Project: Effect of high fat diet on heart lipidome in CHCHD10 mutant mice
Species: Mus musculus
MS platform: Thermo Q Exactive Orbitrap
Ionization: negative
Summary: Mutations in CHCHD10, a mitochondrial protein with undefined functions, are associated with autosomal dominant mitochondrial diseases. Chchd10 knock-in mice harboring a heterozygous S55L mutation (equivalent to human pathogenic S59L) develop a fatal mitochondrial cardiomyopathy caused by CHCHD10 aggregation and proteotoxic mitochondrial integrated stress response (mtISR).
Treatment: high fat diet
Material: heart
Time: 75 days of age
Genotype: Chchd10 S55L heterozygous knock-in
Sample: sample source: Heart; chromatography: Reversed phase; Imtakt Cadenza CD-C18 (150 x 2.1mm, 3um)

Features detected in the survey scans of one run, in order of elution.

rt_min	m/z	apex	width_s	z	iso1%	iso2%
17.27	1524.0922	2.4e5	13	1	30	-
17.27	918.5859	1.3e5	9	-	-	-
17.27	1502.0170	1.1e5	7	1	110	-
17.27	689.5585	1.0e5	10	-	-	-
17.29	1478.0228	5.0e5	7	1	97	56
17.29	1530.0826	2.8e5	5	-	-	-
17.29	801.5037	2.4e5	9	-	-	-
17.29	868.4651	1.8e5	7	-	-	-
17.29	822.4718	1.5e5	7	-	-	-
17.29	840.5154	8.4e4	6	-	-	-
17.31	723.5170	2.3e5	10	-	-	-
17.31	1513.0465	2.1e5	6	1	77	51
17.31	843.5515	1.9e5	10	1	75	-
17.31	708.4980	1.9e5	9	-	-	-
17.31	1526.0320	1.7e5	12	1	108	-
17.31	881.6025	1.3e5	8	-	-	-
17.31	823.5511	1.3e5	10	-	-	-
17.31	761.5534	1.1e5	12	-	-	-
17.31	936.5363	7.7e4	8	-	-	-
17.33	1523.0873	3.8e5	16	-	-	-
17.33	1556.1038	3.3e5	8	1	116	65
17.33	696.4978	1.3e5	8	-	-	-
17.33	1571.1010	9.1e4	13	-	-	-
17.35	744.5632	4.5e5	10	1	44	-
17.35	869.5671	3.8e5	14	-	-	-
17.35	904.6086	1.8e5	8	1	58	-
17.35	1581.1080	1.5e5	9	1	91	74
17.35	951.6078	1.5e5	6	-	-	-
17.35	806.5331	8.2e4	10	-	-	-
17.37	1552.0459	3.7e5	8	1	68	53
17.37	1539.0609	2.6e5	7	1	75	55
17.37	776.5211	2.2e5	10	-	-	-
17.37	849.4984	2.0e5	10	-	-	-
17.37	848.4849	1.9e5	14	-	-	-
17.37	871.5807	1.4e5	7	-	-	-
17.37	763.9761	1.2e5	9	-	-	-
17.39	842.5501	3.1e5	10	-	-	-
17.39	827.5203	3.0e5	11	-	-	-
17.39	894.4812	2.3e5	13	1	49	-
17.39	777.5243	1.8e5	10	-	-	-
17.39	765.0761	9.6e4	13	-	-	-
17.39	1598.1074	8.5e4	7	-	-	-
17.41	1517.1294	3.9e5	9	1	85	-
17.41	561.5227	3.6e5	10	1	41	-
17.41	578.5130	2.3e5	8	-	-	-
17.41	900.4985	1.4e5	17	1	74	-
17.41	862.5038	1.3e5	9	1	55	-
17.41	734.5125	1.2e5	18	-	-	-
17.41	701.5584	5.8e4	10	-	-	-
17.43	787.5714	1.5e5	10	-	-	-
17.43	763.9619	1.0e5	9	-	-	-
17.43	912.4539	5.4e4	12	-	-	-
17.43	689.0049	4.9e4	10	-	-	-
17.45	848.5447	3.9e5	16	-	-	-
17.45	793.6085	2.9e5	10	1	54	-
17.45	205.6538	1.0e5	7	-	-	-
17.46	865.5913	3.5e5	12	-	-	-
17.46	751.5508	1.5e5	5	-	-	-
17.46	954.0103	1.1e5	8	-	-	-
17.46	850.5035	9.8e4	3	-	-	-
17.46	951.4572	9.4e4	10	-	-	-
17.48	1165.9880	2.1e5	47	-	-	-
17.48	221.8939	1.8e5	10	-	-	-
17.48	1519.1331	1.8e5	9	-	-	-
17.48	737.5835	1.7e5	13	-	-	-
17.48	814.5933	1.6e5	9	-	-	-
17.48	898.5714	1.5e5	17	-	-	-
17.48	1017.5249	1.3e5	6	-	-	-
17.48	770.5336	1.2e5	5	-	-	-
17.48	222.1450	9.0e4	8	-	-	-
17.50	554.4789	3.6e5	8	1	39	-
17.50	807.5186	1.6e5	10	-	-	-
17.50	971.5287	1.5e5	7	1	96	-
17.50	1594.1383	1.3e5	7	1	121	65
17.50	1266.9842	1.2e5	14	-	-	-
17.52	878.5531	5.5e5	10	1	65	-
17.52	571.4691	2.1e5	12	1	40	-
17.52	945.5107	1.8e5	10	2	86	-
17.52	1023.5397	9.6e4	5	-	-	-
17.52	1292.7501	8.5e4	3	-	-	-
17.54	750.5408	2.1e5	7	-	-	-
17.56	908.5644	1.7e5	7	-	-	-
17.56	856.5120	1.7e5	7	-	-	-
17.56	848.5812	1.6e5	6	-	-	-
17.56	905.5721	1.5e5	8	1	57	-
17.56	871.5834	7.6e4	6	-	-	-
17.56	773.5912	7.1e4	9	-	-	-
17.58	1275.7502	3.0e5	6	1	63	-
17.58	249.9777	1.1e5	9	-	-	-
17.58	857.5647	8.9e4	6	-	-	-
17.60	866.5929	6.2e5	16	1	52	-
17.60	849.5607	4.3e5	17	-	-	-
17.60	231.9315	3.8e5	46	-	-	-
17.60	801.5669	3.1e5	10	-	-	-
17.60	1532.0961	2.8e5	11	1	46	-
17.60	1506.0841	2.1e5	9	1	49	-
17.60	1480.0492	1.5e5	7	-	-	-
17.60	855.5588	1.4e5	7	-	-	-
17.60	236.1049	1.1e5	9	-	-	-
17.60	883.4915	1.0e5	8	-	-	-
17.60	737.5546	1.0e5	7	-	-	-
17.60	760.5271	1.0e5	6	-	-	-
17.60	633.5060	8.9e4	5	-	-	-
17.60	265.1476	5.0e4	24	-	-	-
17.62	1259.7984	3.9e5	13	1	79	42
17.62	831.4876	3.9e5	15	-	-	-
17.62	1430.0249	2.8e5	6	1	83	34
17.62	1538.0895	2.6e5	8	1	109	-
17.62	1484.0072	1.8e5	6	-	-	-
17.62	1537.0434	1.6e5	6	-	-	-
17.62	1542.0885	1.6e5	6	-	-	-
17.62	1486.0232	1.2e5	8	-	-	-
17.64	1516.0086	4.6e5	9	1	99	68
17.64	293.1759	4.3e5	49	-	-	-
17.64	690.0061	1.4e5	11	-	-	-
17.66	1530.0891	4.0e5	15	-	-	-
17.66	876.4721	3.9e5	13	1	47	-
17.66	787.5960	3.8e5	9	-	-	-
17.66	933.4472	3.3e5	15	-	-	-
17.66	933.6001	2.6e5	10	1	59	-
17.66	882.4881	2.3e5	14	-	-	-
17.66	634.8820	2.1e5	16	-	-	-
17.66	1511.0277	1.8e5	5	-	-	-
17.66	718.5205	1.5e5	6	-	-	-
17.66	232.3696	7.8e4	13	-	-	-
17.66	232.3645	7.5e4	10	-	-	-
17.68	1512.0406	4.2e5	11	1	113	-
17.68	747.0506	3.3e5	14	-	-	-
17.68	339.1997	3.3e5	32	-	-	-
17.68	830.4765	3.2e5	14	-	-	-
17.68	747.4265	3.1e5	9	-	-	-
17.68	880.5702	2.7e5	11	-	-	-
17.68	1456.0365	2.4e5	7	1	123	68
17.68	844.4891	2.0e5	10	1	75	-
17.69	846.4377	2.4e5	9	1	74	-
17.69	1504.0720	1.9e5	9	-	-	-
17.69	894.4439	1.9e5	13	-	-	-
17.71	1584.0641	4.9e5	9	1	89	57
17.71	745.9738	3.0e5	10	1	67	-
17.71	934.4496	2.3e5	14	-	-	-
17.71	1249.7792	2.2e5	13	1	72	-
17.71	894.5880	1.8e5	7	-	-	-
17.71	817.5129	1.5e5	10	-	-	-
17.73	325.1842	5.1e5	46	1	12	-
17.73	1510.0248	2.8e5	10	-	-	-
17.73	570.4660	2.7e5	10	-	-	-
17.73	791.5921	2.2e5	8	-	-	-
17.75	1482.0530	2.6e5	8	1	108	-
17.75	1560.0644	2.4e5	6	-	-	-
17.75	1165.9885	2.1e5	47	-	-	-
17.75	1536.0423	2.0e5	8	-	-	-
17.75	294.1788	1.2e5	13	-	-	-
17.75	481.3317	7.5e4	15	-	-	-
17.75	648.4803	7.0e4	11	-	-	-
17.75	379.2681	6.4e4	17	-	-	-
17.77	311.1686	4.2e5	48	-	-	-
17.77	1538.0556	2.5e5	9	1	98	-
17.77	959.4614	1.8e5	8	-	-	-
17.77	561.4889	1.7e5	15	-	-	-
17.77	473.2820	1.6e5	8	-	-	-
17.77	221.1543	7.0e4	56	-	-	-
17.77	327.2327	6.8e4	17	-	-	-
17.79	1540.1135	3.2e5	9	1	134	67
17.79	1542.0271	3.0e5	8	1	100	-
17.79	858.5247	2.5e5	25	1	61	-
17.79	1556.1028	2.3e5	10	-	-	-
17.79	1587.0775	2.2e5	7	-	-	-
17.79	908.5037	1.7e5	6	-	-	-
17.79	297.1526	1.7e5	25	-	-	-
17.79	870.5044	1.6e5	7	-	-	-
17.81	902.4860	3.4e5	7	1	45	-
17.81	794.5343	3.0e5	9	-	-	-
17.81	952.5906	2.3e5	8	1	68	-
17.83	825.5664	2.5e5	26	-	-	-
17.83	1566.1256	2.0e5	5	1	84	-
17.83	875.5650	1.7e5	11	-	-	-
17.83	1558.1108	1.4e5	5	-	-	-
17.85	848.5830	4.5e5	10	1	41	-
17.85	752.5240	1.6e5	11	-	-	-
17.85	845.5674	1.5e5	13	-	-	-
17.85	1545.1095	1.4e5	5	-	-	-
17.87	842.5914	6.0e5	10	1	56	-
17.87	1574.1164	3.6e5	14	1	88	56
17.87	823.5507	2.0e5	6	-	-	-
17.87	844.5632	1.4e5	9	-	-	-
17.87	884.5628	1.3e5	5	-	-	-
17.89	864.6132	5.0e5	9	1	57	-
17.89	795.5724	2.3e5	6	-	-	-
17.91	963.5609	1.9e5	17	-	-	-
17.91	1020.6775	1.2e5	9	-	-	-
17.92	794.5714	2.2e5	9	-	-	-
17.92	992.5723	1.7e5	8	-	-	-
17.94	879.4807	3.8e5	11	-	-	-
17.94	219.9015	3.8e5	10	-	-	-
17.94	1366.9763	2.0e5	45	-	-	-
17.94	219.7760	1.4e5	9	-	-	-
17.94	219.5276	1.1e5	9	-	-	-
17.96	930.5611	2.7e5	15	1	74	-
17.96	1019.6702	1.7e5	11	-	-	-
17.96	220.1524	6.8e4	11	-	-	-
